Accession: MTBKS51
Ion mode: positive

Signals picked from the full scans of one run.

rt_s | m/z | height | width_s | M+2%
963 | 565.536 | 1.5e2 | 16 | -
963 | 601.502 | 1.3e2 | 5 | -
963 | 656.558 | 1.2e2 | 9 | -
963 | 399.283 | 7.9e1 | 5 | -
963 | 431.329 | 7.3e1 | 24 | -
963 | 542.563 | 4.8e1 | 3 | -
963 | 639.642 | 4.8e1 | 5 | -
963 | 551.513 | 1.4e2 | 4 | -
963 | 543.449 | 1.3e2 | 6 | -
963 | 517.437 | 1.1e2 | 9 | -
963 | 595.591 | 8.1e1 | 16 | -
963 | 367.299 | 7.5e1 | 10 | -
963 | 481.339 | 5.8e1 | 4 | -
963 | 651.648 | 4.9e1 | 5 | -
963 | 442.420 | 4.4e1 | 3 | -
964 | 506.456 | 1.3e2 | 19 | -
964 | 436.373 | 9.4e1 | 7 | -
964 | 555.449 | 9.2e1 | 10 | -
964 | 407.331 | 7.7e1 | 31 | -
964 | 313.233 | 7.5e1 | 23 | -
964 | 351.267 | 6.8e1 | 15 | -
964 | 582.473 | 6.6e1 | 4 | -
964 | 675.639 | 5.7e1 | 5 | -
964 | 399.356 | 5.3e1 | 4 | -
964 | 417.311 | 5.0e1 | 4 | -
964 | 684.202 | 3.9e1 | 10 | -
964 | 379.301 | 1.3e2 | 11 | -
964 | 493.440 | 1.3e2 | 16 | -
964 | 599.498 | 1.2e2 | 5 | -
964 | 462.387 | 9.6e1 | 20 | -
964 | 464.403 | 9.6e1 | 19 | -
964 | 630.589 | 9.0e1 | 4 | -
964 | 746.553 | 8.5e1 | 3 | -
964 | 397.336 | 8.4e1 | 29 | -
964 | 539.421 | 8.2e1 | 3 | -
964 | 355.288 | 7.8e1 | 9 | -
964 | 460.367 | 7.8e1 | 11 | -
964 | 394.339 | 6.7e1 | 5 | -
964 | 720.571 | 4.6e1 | 6 | -
964 | 834.615 | 4.2e1 | 5 | -
965 | 519.441 | 1.4e2 | 4 | -
965 | 589.524 | 1.3e2 | 12 | -
965 | 632.589 | 1.2e2 | 7 | -
965 | 490.413 | 1.1e2 | 5 | -
965 | 597.489 | 1.1e2 | 13 | -
965 | 619.586 | 9.5e1 | 11 | -
965 | 448.368 | 9.3e1 | 16 | -
965 | 671.577 | 8.1e1 | 6 | -
965 | 502.417 | 8.0e1 | 5 | -
965 | 637.619 | 7.5e1 | 3 | -
965 | 413.274 | 5.1e1 | 3 | -
965 | 228.193 | 3.8e1 | 6 | -
966 | 503.416 | 1.4e2 | 25 | -
966 | 613.510 | 1.0e2 | 6 | -
966 | 681.437 | 9.2e1 | 5 | -
966 | 747.571 | 6.7e1 | 11 | -
966 | 499.501 | 4.9e1 | 5 | -
966 | 378.308 | 4.7e1 | 4 | -
966 | 511.490 | 1.1e2 | 16 | -
966 | 575.518 | 1.1e2 | 7 | -
966 | 646.619 | 1.1e2 | 3 | -
966 | 626.553 | 9.9e1 | 5 | -
966 | 660.626 | 9.0e1 | 18 | -
966 | 670.574 | 8.8e1 | 3 | -
966 | 293.281 | 6.3e1 | 3 | -
966 | 349.285 | 5.6e1 | 12 | -
966 | 385.277 | 5.0e1 | 4 | -
967 | 451.386 | 1.4e2 | 27 | -
967 | 467.415 | 1.4e2 | 6 | -
967 | 545.466 | 1.3e2 | 5 | -
967 | 439.381 | 1.3e2 | 17 | -
967 | 480.427 | 1.3e2 | 5 | -
967 | 582.574 | 1.2e2 | 3 | -
967 | 427.384 | 1.2e2 | 24 | -
967 | 638.643 | 1.1e2 | 12 | -
967 | 409.348 | 9.9e1 | 18 | -
967 | 422.361 | 9.1e1 | 14 | -
967 | 446.342 | 8.2e1 | 9 | -
967 | 658.621 | 7.3e1 | 5 | -
967 | 541.546 | 6.7e1 | 7 | -
967 | 456.434 | 6.0e1 | 5 | -
967 | 472.472 | 5.5e1 | 4 | -
967 | 243.881 | 4.8e1 | 8 | -
967 | 666.556 | 4.6e1 | 3 | -
967 | 195.121 | 3.4e1 | 20 | -
967 | 636.620 | 1.4e2 | 4 | -
967 | 608.603 | 1.3e2 | 6 | -
967 | 568.454 | 7.7e1 | 3 | -
967 | 653.534 | 7.0e1 | 5 | -
967 | 649.645 | 5.9e1 | 5 | -
968 | 513.415 | 1.3e2 | 9 | -
968 | 421.344 | 1.3e2 | 41 | -
968 | 411.353 | 1.2e2 | 30 | -
968 | 469.359 | 1.0e2 | 5 | -
968 | 511.391 | 1.0e2 | 7 | -
968 | 607.581 | 1.0e2 | 4 | -
968 | 605.565 | 1.0e2 | 3 | -
968 | 676.658 | 7.9e1 | 19 | -
968 | 429.318 | 7.9e1 | 5 | -
968 | 500.401 | 7.3e1 | 6 | -
968 | 701.579 | 7.1e1 | 9 | -
968 | 678.685 | 5.7e1 | 4 | -
968 | 714.561 | 5.6e1 | 6 | -
968 | 398.353 | 5.3e1 | 6 | -
968 | 149.022 | 5.2e1 | 41 | -
968 | 665.661 | 4.7e1 | 3 | -
968 | 560.504 | 1.5e2 | 11 | -
968 | 452.397 | 1.3e2 | 29 | -
968 | 556.438 | 1.3e2 | 8 | -
968 | 419.324 | 8.1e1 | 4 | -
968 | 660.639 | 7.9e1 | 3 | -
968 | 617.577 | 5.8e1 | 6 | -
968 | 583.585 | 5.6e1 | 13 | -
968 | 428.393 | 5.0e1 | 5 | -
968 | 341.284 | 4.3e1 | 6 | -
968 | 719.518 | 4.0e1 | 3 | -
968 | 760.581 | 3.9e1 | 4 | -
969 | 646.607 | 1.3e2 | 3 | -
969 | 624.623 | 1.1e2 | 6 | -
969 | 471.362 | 1.0e2 | 13 | -
969 | 555.434 | 1.0e2 | 8 | -
969 | 568.467 | 8.3e1 | 4 | -
969 | 688.519 | 5.1e1 | 4 | -
969 | 458.348 | 4.7e1 | 7 | -
969 | 742.584 | 4.6e1 | 3 | -
969 | 369.306 | 4.2e1 | 4 | -
969 | 351.272 | 4.1e1 | 4 | -
969 | 282.273 | 3.5e1 | 8 | -
969 | 526.516 | 1.2e2 | 5 | -
969 | 648.618 | 1.1e2 | 5 | -
969 | 579.556 | 1.1e2 | 3 | -
969 | 616.453 | 8.3e1 | 4 | -
969 | 540.422 | 7.8e1 | 5 | -
969 | 354.284 | 6.9e1 | 13 | -
969 | 692.704 | 5.2e1 | 5 | -
970 | 519.449 | 1.5e2 | 8 | -
970 | 551.520 | 1.5e2 | 5 | -
970 | 436.367 | 1.0e2 | 3 | -
970 | 450.383 | 1.0e2 | 11 | -
970 | 591.559 | 9.1e1 | 6 | -
970 | 354.290 | 7.5e1 | 8 | -
970 | 375.267 | 6.3e1 | 12 | -
970 | 672.633 | 5.0e1 | 5 | -
970 | 700.668 | 3.9e1 | 4 | -
970 | 459.351 | 1.5e2 | 9 | -
970 | 438.379 | 1.5e2 | 11 | -
970 | 634.609 | 1.4e2 | 13 | -
970 | 505.432 | 1.4e2 | 12 | -
970 | 571.464 | 1.4e2 | 8 | -
970 | 559.476 | 1.4e2 | 12 | -
970 | 525.505 | 1.2e2 | 9 | -
970 | 481.437 | 1.1e2 | 22 | -
970 | 425.369 | 1.1e2 | 4 | -
970 | 596.601 | 1.0e2 | 21 | -
970 | 488.391 | 9.1e1 | 6 | -
970 | 365.281 | 9.0e1 | 7 | -
970 | 539.421 | 7.6e1 | 4 | -
970 | 666.678 | 5.8e1 | 10 | -
970 | 651.662 | 4.7e1 | 4 | -
970 | 500.513 | 3.6e1 | 6 | -
971 | 498.392 | 1.4e2 | 22 | -
971 | 546.480 | 1.4e2 | 6 | -
971 | 567.547 | 1.0e2 | 5 | -
971 | 443.330 | 1.0e2 | 59 | -
971 | 366.312 | 1.0e2 | 7 | -
971 | 419.330 | 8.2e1 | 10 | -
971 | 554.439 | 6.5e1 | 4 | -
971 | 751.524 | 5.0e1 | 6 | -
971 | 584.613 | 4.4e1 | 6 | -
971 | 343.293 | 3.3e1 | 3 | -
971 | 618.579 | 1.4e2 | 15 | -
971 | 480.436 | 1.2e2 | 5 | -
971 | 486.385 | 8.2e1 | 5 | -
971 | 669.555 | 7.3e1 | 7 | -
971 | 470.457 | 6.5e1 | 5 | -
971 | 368.303 | 6.4e1 | 16 | -
971 | 359.234 | 3.3e1 | 12 | -
972 | 479.420 | 1.5e2 | 12 | -
972 | 650.636 | 1.2e2 | 14 | -
972 | 659.517 | 1.1e2 | 3 | -
972 | 502.402 | 7.9e1 | 6 | -
972 | 671.568 | 7.6e1 | 6 | -
972 | 429.314 | 6.9e1 | 6 | -
972 | 660.479 | 6.8e1 | 4 | -
972 | 624.524 | 6.4e1 | 6 | -
972 | 732.568 | 5.5e1 | 3 | -
972 | 707.488 | 5.5e1 | 11 | -
972 | 428.402 | 4.9e1 | 9 | -
972 | 748.568 | 4.6e1 | 3 | -
972 | 186.978 | 4.4e1 | 13 | -
972 | 455.384 | 1.5e2 | 7 | -
972 | 560.496 | 1.5e2 | 5 | -
972 | 466.413 | 1.3e2 | 8 | -
972 | 585.480 | 1.3e2 | 7 | -
972 | 612.523 | 1.2e2 | 6 | -
972 | 558.479 | 1.1e2 | 14 | -
972 | 670.568 | 1.0e2 | 5 | -
972 | 627.526 | 8.8e1 | 6 | -
972 | 408.354 | 7.7e1 | 18 | -
972 | 405.321 | 5.6e1 | 4 | -
972 | 556.576 | 5.3e1 | 5 | -
972 | 704.700 | 5.1e1 | 8 | -
972 | 678.255 | 4.8e1 | 5 | -
972 | 406.339 | 3.9e1 | 4 | -
973 | 615.501 | 1.5e2 | 20 | -
973 | 379.299 | 1.5e2 | 13 | -
973 | 557.456 | 1.4e2 | 10 | -
973 | 493.430 | 1.4e2 | 11 | -
973 | 577.524 | 1.4e2 | 7 | -
973 | 319.294 | 1.2e2 | 6 | -
973 | 411.350 | 1.2e2 | 4 | -
973 | 648.627 | 1.1e2 | 14 | -
973 | 690.668 | 7.0e1 | 7 | -
973 | 472.365 | 5.5e1 | 9 | -
973 | 673.632 | 4.9e1 | 4 | -
973 | 382.327 | 4.2e1 | 8 | -
973 | 503.410 | 1.4e2 | 12 | -
973 | 613.503 | 1.2e2 | 10 | -
973 | 490.413 | 1.1e2 | 8 | -
973 | 380.319 | 9.4e1 | 22 | -
973 | 353.283 | 8.2e1 | 12 | -
973 | 555.554 | 7.3e1 | 9 | -
973 | 389.281 | 6.9e1 | 26 | -
973 | 624.636 | 6.7e1 | 3 | -
973 | 413.366 | 6.2e1 | 4 | -
973 | 489.321 | 5.8e1 | 5 | -
973 | 413.278 | 4.7e1 | 8 | -
973 | 341.278 | 4.4e1 | 9 | -
973 | 639.648 | 4.1e1 | 3 | -
973 | 686.184 | 3.8e1 | 5 | -
974 | 491.419 | 1.5e2 | 15 | -
974 | 525.498 | 1.3e2 | 13 | -
974 | 582.575 | 1.3e2 | 6 | -
974 | 591.544 | 1.2e2 | 6 | -
974 | 579.556 | 1.0e2 | 12 | -
974 | 448.372 | 9.3e1 | 7 | -
974 | 654.563 | 9.1e1 | 8 | -
974 | 474.380 | 8.9e1 | 6 | -
974 | 355.293 | 7.9e1 | 6 | -
974 | 434.354 | 6.7e1 | 19 | -
974 | 291.249 | 5.9e1 | 25 | -
974 | 719.530 | 4.4e1 | 5 | -
974 | 467.415 | 1.2e2 | 5 | -
974 | 642.559 | 1.2e2 | 8 | -
974 | 478.414 | 1.2e2 | 5 | -
974 | 495.447 | 1.2e2 | 2 | -
974 | 515.420 | 1.2e2 | 16 | -
974 | 409.344 | 9.2e1 | 14 | -
974 | 639.525 | 6.6e1 | 3 | -
974 | 371.280 | 6.5e1 | 7 | -
974 | 338.336 | 6.4e1 | 10 | -
974 | 705.513 | 4.7e1 | 6 | -
974 | 791.597 | 4.3e1 | 4 | -
974 | 358.255 | 4.0e1 | 3 | -
974 | 251.189 | 3.6e1 | 4 | -
975 | 543.445 | 1.4e2 | 8 | -
975 | 505.438 | 1.4e2 | 4 | -
975 | 513.411 | 1.2e2 | 6 | -
975 | 563.517 | 1.1e2 | 2 | -
975 | 662.640 | 1.1e2 | 19 | -
975 | 457.346 | 9.0e1 | 24 | -
975 | 407.327 | 6.6e1 | 4 | -
975 | 395.336 | 5.0e1 | 3 | -
975 | 103.954 | 4.9e1 | 6 | -
975 | 405.311 | 4.8e1 | 3 | -
975 | 581.565 | 1.1e2 | 10 | -
975 | 598.494 | 9.6e1 | 8 | -
975 | 399.287 | 8.5e1 | 6 | -
975 | 672.523 | 7.4e1 | 4 | -
975 | 667.550 | 6.2e1 | 3 | -
975 | 456.435 | 5.1e1 | 5 | -
976 | 396.331 | 1.4e2 | 22 | -
976 | 626.551 | 1.2e2 | 5 | -
976 | 575.520 | 8.8e1 | 4 | -
976 | 394.332 | 6.8e1 | 10 | -
976 | 500.396 | 6.7e1 | 5 | -
976 | 657.534 | 6.5e1 | 3 | -
976 | 564.419 | 5.8e1 | 6 | -
976 | 694.701 | 3.4e1 | 7 | -
976 | 615.491 | 1.5e2 | 5 | -
976 | 632.589 | 1.3e2 | 10 | -
976 | 517.439 | 1.1e2 | 9 | -
976 | 541.434 | 1.1e2 | 25 | -
976 | 607.570 | 1.1e2 | 4 | -
976 | 387.266 | 6.1e1 | 10 | -
976 | 444.345 | 4.6e1 | 4 | -
976 | 834.611 | 4.1e1 | 4 | -
976 | 611.183 | 3.8e1 | 8 | -
976 | 215.123 | 3.7e1 | 9 | -
977 | 584.485 | 1.3e2 | 11 | -
977 | 634.611 | 1.3e2 | 25 | -
977 | 411.356 | 1.1e2 | 48 | -
977 | 490.404 | 1.1e2 | 7 | -
977 | 593.573 | 1.0e2 | 7 | -
977 | 684.585 | 7.8e1 | 7 | -
977 | 569.575 | 6.4e1 | 28 | -
977 | 710.622 | 5.3e1 | 4 | -
977 | 545.456 | 1.4e2 | 10 | -
977 | 517.429 | 1.4e2 | 14 | -
977 | 646.613 | 1.1e2 | 5 | -
977 | 630.578 | 8.6e1 | 3 | -
977 | 671.550 | 8.3e1 | 7 | -
977 | 446.345 | 8.0e1 | 5 | -
977 | 407.332 | 6.7e1 | 12 | -
977 | 582.468 | 5.8e1 | 3 | -
977 | 402.286 | 4.9e1 | 10 | -
977 | 102.091 | 4.8e1 | 6 | -
978 | 508.466 | 1.5e2 | 22 | -
978 | 451.389 | 1.5e2 | 9 | -
978 | 624.627 | 9.9e1 | 9 | -
978 | 672.625 | 7.4e1 | 4 | -
978 | 371.096 | 5.9e1 | 5 | -
978 | 744.572 | 5.6e1 | 7 | -
978 | 675.649 | 4.9e1 | 3 | -
978 | 758.603 | 4.9e1 | 4 | -
978 | 610.179 | 4.5e1 | 13 | -
978 | 458.347 | 4.0e1 | 4 | -
978 | 534.481 | 1.5e2 | 12 | -
978 | 473.365 | 1.5e2 | 36 | -
978 | 555.449 | 1.1e2 | 6 | -
978 | 497.472 | 8.7e1 | 15 | -
978 | 511.398 | 8.2e1 | 4 | -
978 | 353.287 | 7.0e1 | 5 | -
978 | 102.087 | 6.9e1 | 5 | -
978 | 352.294 | 5.5e1 | 5 | -
978 | 528.543 | 4.4e1 | 8 | -
978 | 383.325 | 4.0e1 | 9 | -
979 | 632.599 | 1.2e2 | 15 | -
979 | 366.308 | 1.0e2 | 6 | -
979 | 518.453 | 1.0e2 | 17 | -
979 | 641.529 | 9.7e1 | 13 | -
979 | 746.566 | 8.9e1 | 15 | -
979 | 365.283 | 8.2e1 | 11 | -
979 | 554.439 | 7.7e1 | 5 | -
979 | 676.661 | 7.2e1 | 9 | -
979 | 368.304 | 6.1e1 | 5 | -
979 | 556.563 | 6.0e1 | 6 | -
979 | 369.313 | 4.9e1 | 4 | -
979 | 398.360 | 4.5e1 | 6 | -
979 | 375.260 | 4.3e1 | 6 | -
979 | 455.387 | 1.5e2 | 8 | -
979 | 493.433 | 1.4e2 | 18 | -
979 | 636.619 | 1.3e2 | 7 | -
979 | 377.289 | 1.1e2 | 17 | -
979 | 607.592 | 7.8e1 | 4 | -
979 | 630.471 | 6.9e1 | 6 | -
979 | 486.390 | 6.7e1 | 6 | -
979 | 697.599 | 5.7e1 | 6 | -
979 | 103.956 | 4.7e1 | 78 | -
980 | 489.403 | 1.5e2 | 10 | -
980 | 697.432 | 1.4e2 | 5 | -
980 | 503.419 | 1.3e2 | 7 | -
980 | 527.421 | 1.3e2 | 7 | -
980 | 467.416 | 1.1e2 | 3 | -
980 | 518.445 | 1.0e2 | 5 | -
980 | 568.466 | 9.7e1 | 6 | -
980 | 664.657 | 8.3e1 | 12 | -
980 | 699.588 | 7.8e1 | 5 | -
980 | 412.374 | 7.8e1 | 10 | -
980 | 393.312 | 7.4e1 | 18 | -
980 | 434.360 | 6.7e1 | 6 | -
980 | 716.544 | 5.1e1 | 3 | -
980 | 405.312 | 4.8e1 | 3 | -
980 | 772.605 | 4.3e1 | 9 | -
980 | 195.120 | 3.6e1 | 14 | -
980 | 718.703 | 3.3e1 | 7 | -
980 | 520.466 | 1.4e2 | 18 | -
980 | 559.467 | 1.3e2 | 7 | -
980 | 638.649 | 7.6e1 | 6 | -
980 | 217.102 | 6.7e1 | 26 | -
980 | 354.287 | 6.6e1 | 13 | -
980 | 402.290 | 5.7e1 | 15 | -
980 | 338.340 | 5.2e1 | 7 | -
980 | 406.337 | 3.7e1 | 5 | -
981 | 586.483 | 1.5e2 | 14 | -
981 | 513.406 | 1.4e2 | 7 | -
981 | 648.614 | 1.3e2 | 7 | -
981 | 526.527 | 9.5e1 | 5 | -
981 | 488.402 | 9.0e1 | 3 | -
981 | 660.634 | 7.9e1 | 9 | -
981 | 392.307 | 5.4e1 | 4 | -
981 | 965.733 | 5.1e1 | 4 | -
981 | 719.421 | 4.5e1 | 4 | -
981 | 480.425 | 1.4e2 | 13 | -
981 | 438.383 | 1.4e2 | 4 | -
981 | 618.579 | 1.4e2 | 5 | -
981 | 642.550 | 1.3e2 | 9 | -
981 | 478.421 | 1.1e2 | 11 | -
981 | 659.528 | 1.0e2 | 4 | -
981 | 964.706 | 7.3e1 | 7 | -
981 | 725.598 | 6.0e1 | 3 | -
982 | 602.552 | 1.3e2 | 10 | -
982 | 616.567 | 9.9e1 | 7 | -
982 | 486.385 | 7.1e1 | 4 | -
982 | 756.634 | 5.6e1 | 6 | -
982 | 969.655 | 5.4e1 | 5 | -
982 | 611.626 | 4.8e1 | 3 | -
982 | 665.661 | 4.3e1 | 5 | -
982 | 1013.692 | 3.7e1 | 5 | -
982 | 574.508 | 1.5e2 | 13 | -
